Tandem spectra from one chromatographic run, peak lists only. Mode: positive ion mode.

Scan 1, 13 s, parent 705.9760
705.978:63 676.839:9 656.445:10 646.008:15 645.008:14 644.009:100 636.825:10 606.839:10 604.784:9 602.018:11 557.005:10 510.860:9 483.893:10 480.848:21 476.827:12 474.825:13 459.865:8 458.850:9 439.185:8 430.873:10 356.916:9 350.890:15 319.942:9 288.922:17 267.931:11 250.928:9 232.925:15 226.922:8

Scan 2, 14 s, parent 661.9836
661.983:25 659.980:100 596.946:19 596.855:17 594.869:19 532.965:19 528.865:15 464.983:14 460.779:15 410.854:17 404.839:14 403.011:29 400.875:22 400.822:17 381.017:14 342.868:18 288.919:27 284.840:16 242.923:27 234.891:17 232.889:25 226.947:18 216.922:66 206.891:15 203.049:15 191.075:16 112.894:19 96.919:32

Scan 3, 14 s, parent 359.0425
359.043:100 357.023:1 341.038:2 323.013:2 315.055:6 314.050:1 301.967:2 301.037:9 290.858:1 289.983:2 271.058:2 269.048:16 257.046:4 255.034:5 244.018:1 243.036:2 236.041:2 204.025:2 199.992:7 197.975:2 189.060:5 182.050:2 178.042:1 164.987:2 120.005:2 114.897:2 98.917:4 96.922:4

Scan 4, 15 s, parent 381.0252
381.025:62 337.032:7 323.018:11 295.029:4 264.849:4 255.032:15 237.884:5 216.882:5 214.887:4 207.020:7 206.892:14 204.054:8 203.053:100 198.864:8 196.865:13 157.966:6 156.197:6 146.024:4 96.893:5 82.945:7 80.946:28

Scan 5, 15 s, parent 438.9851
405.014:5 404.008:18 403.007:100 402.947:4 396.993:9 382.024:8 381.032:16 323.019:5 296.812:5 258.814:4 256.824:9 255.032:5 254.824:7 198.867:9 196.865:9 169.059:4 80.948:10

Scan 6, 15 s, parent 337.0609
337.062:100 299.010:3 280.350:2 280.064:3 279.058:8 278.887:2 247.068:5 233.045:3 232.908:3 221.088:4 217.055:2 207.027:2 204.080:2 204.054:2 204.022:13 203.074:4 203.051:3 191.075:2 189.060:3 178.010:6 176.974:2 175.045:2 165.984:2 158.969:3 146.018:5 138.052:5 132.002:4 96.920:6

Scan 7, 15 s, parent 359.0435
359.044:100 341.047:1 315.041:1 302.042:2 301.038:3 287.059:2 283.023:1 271.062:3 270.057:1 269.048:19 257.041:1 255.031:2 243.030:1 226.007:2 204.023:3 203.076:1 203.053:1 199.992:3 178.007:1 174.009:1 112.895:1

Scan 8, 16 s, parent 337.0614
337.062:100 293.074:1 280.061:1 279.056:15 261.041:1 249.078:1 247.066:3 233.048:3 221.089:1 220.065:1 217.054:2 204.023:11 203.077:6 203.048:2 189.059:2 178.007:2 176.050:1 162.048:1 160.034:1 146.020:2 138.053:2 131.999:2

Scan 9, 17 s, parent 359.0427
359.043:100 356.993:1 341.036:2 341.011:1 315.045:5 314.049:2 313.036:2 301.036:8 287.045:2 286.987:2 274.935:1 270.051:2 269.047:27 268.919:1 255.032:3 228.005:2 227.012:2 226.000:1 204.025:4 199.987:6 183.999:1 169.984:1 134.017:3 126.969:2

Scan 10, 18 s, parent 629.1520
629.154:7 338.063:12 337.061:100 315.080:11

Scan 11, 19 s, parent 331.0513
331.052:100 305.066:17 288.049:4 287.058:16 287.023:3 270.050:3 251.033:2 243.062:11 225.052:11 213.048:2 203.056:2 200.025:3 199.039:2 195.061:2 194.011:2 191.047:3 187.079:3 186.065:2 185.026:2 180.903:2 166.961:2 165.035:3 162.007:3 152.020:3 150.971:2 143.051:2 137.000:2 125.106:2

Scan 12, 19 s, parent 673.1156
673.114:100 454.943:3 418.983:5 382.023:3 381.026:32 379.012:3 359.038:4 339.065:3 338.065:6 337.062:57 316.084:6 315.080:52 219.027:4 203.051:4 199.992:3

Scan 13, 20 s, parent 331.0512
331.052:100 305.063:21 303.054:2 289.024:2 288.054:3 287.058:17 269.039:5 263.076:3 261.075:6 251.028:2 245.045:2 244.064:4 243.064:9 235.065:3 234.024:2 225.058:6 212.024:2 201.054:2 199.079:2 181.056:2 179.052:2 163.047:2 157.062:2 146.010:4 140.000:2 138.021:2 135.018:2 125.009:2

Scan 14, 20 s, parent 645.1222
645.118:17 355.033:10 354.041:12 353.032:100 315.076:12

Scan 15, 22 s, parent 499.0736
471.981:5 409.739:4 408.995:8 367.986:4 349.052:25 333.040:5 332.046:8 331.044:100 323.995:5 305.067:36 292.881:6 287.054:19 269.048:6 261.077:6 261.023:5 243.063:5 227.000:8 214.962:5 207.046:12 201.055:4 164.923:4

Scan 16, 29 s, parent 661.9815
659.986:100 622.041:16 621.974:12 608.952:6 604.680:7 564.954:5 560.932:8 558.079:5 551.053:6 550.985:7 529.990:10 526.921:9 510.916:6 499.984:8 495.962:7 478.990:13 447.044:7 440.980:7 426.860:9 377.894:9 376.018:5 368.983:8 359.051:5 315.077:10 221.059:6

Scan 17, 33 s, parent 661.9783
659.984:100 659.786:7 652.729:7 622.032:19 621.861:5 618.980:10 604.768:8 528.042:10 480.957:10 430.804:6 389.977:11 378.774:8 315.078:8 266.850:7 203.050:7 176.993:8

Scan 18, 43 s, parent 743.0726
729.800:5 700.125:5 684.065:7 664.023:8 653.995:4 646.039:6 645.016:18 644.013:100 643.875:5 624.958:6 602.003:5 584.035:8 571.985:6 389.931:9 388.950:6 386.012:8 380.080:4 358.358:5 210.051:14 80.945:8

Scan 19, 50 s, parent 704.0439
645.011:24 644.010:100

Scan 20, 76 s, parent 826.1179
746.908:12 692.061:4 670.850:7 644.039:15 624.033:5 623.021:15 622.880:5 622.027:100 600.733:5 578.019:9 500.503:5 496.000:7 300.964:7 265.943:5 206.100:20 205.096:32 188.071:9 153.898:10

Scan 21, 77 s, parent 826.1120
660.922:5 623.044:15 622.029:100 585.244:4 517.072:5 373.963:5 205.093:14 189.069:7 188.070:20 116.058:5

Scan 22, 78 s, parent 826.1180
644.013:6 623.041:8 622.109:4 622.032:100 558.018:5 450.870:4 206.097:6 205.099:29 189.069:6 188.072:18

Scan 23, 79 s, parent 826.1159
719.911:5 704.967:6 680.879:5 664.000:5 644.837:5 643.910:6 624.066:5 623.033:25 622.030:100 621.156:4 612.383:4 560.925:5 515.866:5 424.014:7 405.807:6 392.044:4 351.959:4 331.001:5 240.929:5 206.092:5 205.095:36 203.048:8 189.074:12 188.068:32 146.057:6 106.993:6

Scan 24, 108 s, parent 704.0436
646.029:7 645.997:5 645.015:29 644.010:100

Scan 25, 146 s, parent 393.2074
393.208:100 328.134:5 306.974:8 296.950:8 295.997:9 288.972:9 262.969:10 256.964:10

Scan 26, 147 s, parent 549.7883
549.787:100 522.281:2 520.230:3 488.314:3 435.184:2 403.161:3 398.730:3 386.151:2 362.175:2 357.135:3 350.896:2 324.140:15 306.119:2 298.156:3 296.149:14 289.204:2 271.177:7 228.094:2 217.099:2 199.071:3 175.117:9 165.076:3 159.093:9 138.067:4 132.080:4 111.084:2 110.069:22 83.059:2

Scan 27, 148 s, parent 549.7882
549.788:100 542.278:2 540.779:2 540.230:2 532.260:2 517.340:2 472.750:2 454.451:2 434.106:2 418.149:2 325.148:3 324.145:8 306.121:3 297.154:2 296.153:6 296.008:2 293.017:3 244.921:2 235.104:1 225.114:2 165.082:2 159.088:3 158.090:2 155.097:2 138.065:5 112.089:1 111.065:2 110.071:14

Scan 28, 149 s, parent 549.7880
549.788:100 507.940:4 507.869:3 488.240:5 472.250:5 470.225:4 461.142:3 453.223:7 439.449:4 426.178:4 402.183:3 396.973:5 370.657:4 369.191:4 360.193:4 357.185:5 347.901:8 324.146:4 296.147:8 285.144:4 234.099:5 199.171:4 175.116:8 169.070:7 159.089:16 138.064:4 120.071:5 110.070:11

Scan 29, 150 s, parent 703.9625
700.708:5 700.221:6 682.815:5 655.469:9 645.012:17 644.007:100 627.673:5 608.669:5 608.330:7 568.312:8 556.912:6 502.997:5 377.152:5 369.212:6 317.213:6 292.086:5 277.099:6 274.097:16 262.157:6 204.085:15 196.061:6 185.091:11 183.149:5 173.125:10 167.081:5 144.063:11 126.053:10 120.047:7

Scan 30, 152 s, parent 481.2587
481.264:100 464.122:7 438.873:7 419.471:15 400.897:4 393.968:5 334.900:6 299.057:5 290.926:5 193.110:5 173.131:5

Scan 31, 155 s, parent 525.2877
525.290:100 459.007:6 425.282:7 420.920:6 404.968:5 393.989:4 388.876:8 383.826:6 372.218:7 364.833:6 349.087:5 330.909:5 271.060:6 270.012:10 248.959:8 230.907:7 204.025:8 182.084:8 143.965:9 141.065:6 130.065:7

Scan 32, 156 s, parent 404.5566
402.228:13 401.288:14 399.222:13 398.891:31 392.886:13 390.016:13 375.027:12 361.142:12 348.679:13 340.158:13 316.123:13 313.665:25 313.165:31 289.205:13 288.202:100 280.186:29 271.174:23 269.153:13 251.148:47 234.121:20 175.117:24 173.126:27 166.058:20 165.987:12 160.089:13 158.091:14 141.068:16 86.096:41

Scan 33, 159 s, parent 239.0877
239.090:100 229.144:10 218.919:7 205.107:7 203.071:9 192.097:4 179.007:6 178.888:7 163.071:8 158.992:6 120.080:18 101.094:5

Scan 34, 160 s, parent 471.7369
462.727:6 453.188:9 435.180:8 397.689:5 397.190:15 374.684:7 324.143:16 306.118:8 296.153:12 247.193:4 245.186:25 173.125:6 169.074:4 159.088:7 158.091:5 133.106:12 132.101:77 86.096:100

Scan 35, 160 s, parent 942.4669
942.462:100 940.803:7 877.995:5 868.857:7 856.893:5 811.372:5 794.362:4 774.591:4 769.222:4 718.814:6 698.288:15 659.021:4 657.224:5 646.972:5 456.860:6 429.097:5 383.197:7 324.145:9 317.209:7 296.151:5 277.091:6 246.106:4 229.922:7 227.129:4 217.981:6 201.123:5 184.088:5 161.133:8

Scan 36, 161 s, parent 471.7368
469.252:10 453.183:7 452.109:7 399.679:8 397.697:15 397.187:21 384.178:6 352.136:7 350.132:6 346.968:6 341.119:7 332.213:7 325.924:7 324.145:12 292.789:7 280.984:6 272.078:7 260.133:8 245.189:23 225.098:6 183.088:7 177.056:7 160.075:6 132.103:50 132.074:7 130.060:7 116.014:7 86.095:100

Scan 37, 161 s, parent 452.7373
435.389:57 435.328:62 409.811:42 388.893:26 384.945:49 361.199:41 358.965:61 350.169:58 337.679:30 337.211:38 336.974:43 336.232:100 331.870:42 328.972:35 327.281:29 321.675:48 270.977:43 263.140:61 254.149:30 239.877:42 228.163:52 227.195:35 227.011:52 226.195:71 210.157:57 157.095:51 126.053:43 120.080:64

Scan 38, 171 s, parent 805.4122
805.414:100 803.439:6 768.876:8 749.983:9 736.257:6 723.933:8 723.301:7 702.889:11 701.845:6 674.327:7 673.302:7 671.633:6 661.966:7 653.292:7 644.917:8 644.018:28 632.098:6 621.543:8 594.826:7 567.469:7 474.017:7 463.988:7 462.534:7 274.086:7 226.954:6 185.040:12 134.018:6 132.986:9

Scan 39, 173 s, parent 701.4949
701.492:72 669.695:5 646.900:7 645.001:8 644.007:100 643.909:8 636.825:7 632.923:8 620.024:7 615.688:6 589.275:7 555.205:6 516.817:6 496.025:5 493.915:5 444.953:9 376.783:5 348.829:6 300.359:7 279.141:5

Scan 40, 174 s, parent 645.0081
645.015:100 600.069:25 566.159:21 565.987:43 562.104:39 520.281:56 516.831:42 497.162:42 482.829:38 467.954:30 452.897:25 413.279:32 410.984:38 337.255:30 331.124:23 240.148:36 239.013:26 226.101:44 209.126:26 175.032:27

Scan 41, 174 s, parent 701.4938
701.489:13 662.975:6 658.797:6 645.011:25 644.089:10 644.012:100 643.934:8 641.926:7 639.142:4 635.939:7 600.733:5 599.237:7 598.901:5 594.223:5 585.135:5 575.800:5 560.804:8 538.838:6 534.895:6 487.063:5 480.104:7 458.203:5 450.977:4 423.832:7 418.111:7 80.947:6

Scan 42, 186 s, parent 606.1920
419.141:5 418.116:31 417.110:100 414.157:7 264.051:12 246.043:29 228.032:37

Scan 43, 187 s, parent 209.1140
209.114:100 191.101:11 190.091:14 179.105:5 174.021:5 173.082:9 172.067:8 167.081:7 130.063:18 84.959:11

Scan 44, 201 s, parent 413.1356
413.139:13 352.158:4 271.202:4 177.131:4 160.947:5 159.115:4 142.938:100

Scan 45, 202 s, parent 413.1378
413.141:14 395.082:4 297.263:4 254.200:6 160.948:11 147.117:4 142.938:100 125.897:4

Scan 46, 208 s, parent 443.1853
443.186:17 427.072:8 425.010:7 409.155:13 389.171:6 384.855:6 376.917:10 354.055:9 350.129:8 335.021:4 326.827:8 309.048:5 298.989:7 290.903:7 290.104:6 265.981:6 260.973:10 251.129:10 236.141:5 197.131:11 188.888:6 142.938:100

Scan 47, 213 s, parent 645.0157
645.017:100 625.053:21 622.932:31 614.286:21 609.333:23 585.985:23 585.325:18 578.011:19 562.920:26 562.855:22 527.911:26 525.941:20 517.024:20 503.042:20 500.787:17 483.094:22 462.169:17 451.314:19 432.820:17 431.342:29 431.291:18 388.058:17 301.128:27 275.129:20 269.131:52 261.033:21 227.117:26 80.948:35

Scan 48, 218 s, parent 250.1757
250.178:100 229.081:10 185.099:9 180.888:12 135.120:10 100.981:7

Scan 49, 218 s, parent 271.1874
271.190:100 256.219:8 212.169:8 211.065:6 175.986:6 152.884:11 137.133:6

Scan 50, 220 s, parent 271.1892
271.187:100 255.163:19 253.188:7 217.150:9 204.929:10 201.052:10 166.026:12 121.101:10 100.921:12

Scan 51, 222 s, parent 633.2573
633.258:100 460.346:4 429.165:7 399.154:5 394.120:5 383.162:7 370.158:7 369.134:5 343.068:5 334.144:5 327.127:5 309.117:6 299.140:39 299.100:9 297.117:5 292.891:4 286.127:6 273.125:5 272.091:4 271.107:5 257.132:6 255.113:10 239.091:5 227.117:7 224.103:4 172.080:5 163.085:4 135.004:6

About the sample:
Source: Homo sapiens
Instrument: maXis
Preparation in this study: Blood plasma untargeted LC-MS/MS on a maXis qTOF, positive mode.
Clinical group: after antibiotics
Time: 005 min after dosing
Treatment: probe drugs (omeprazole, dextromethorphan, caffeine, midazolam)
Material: blood plasma
Method: LC-MS/MS positive mode maXis
Project: INN - Drug Metabolism Blood
Tags: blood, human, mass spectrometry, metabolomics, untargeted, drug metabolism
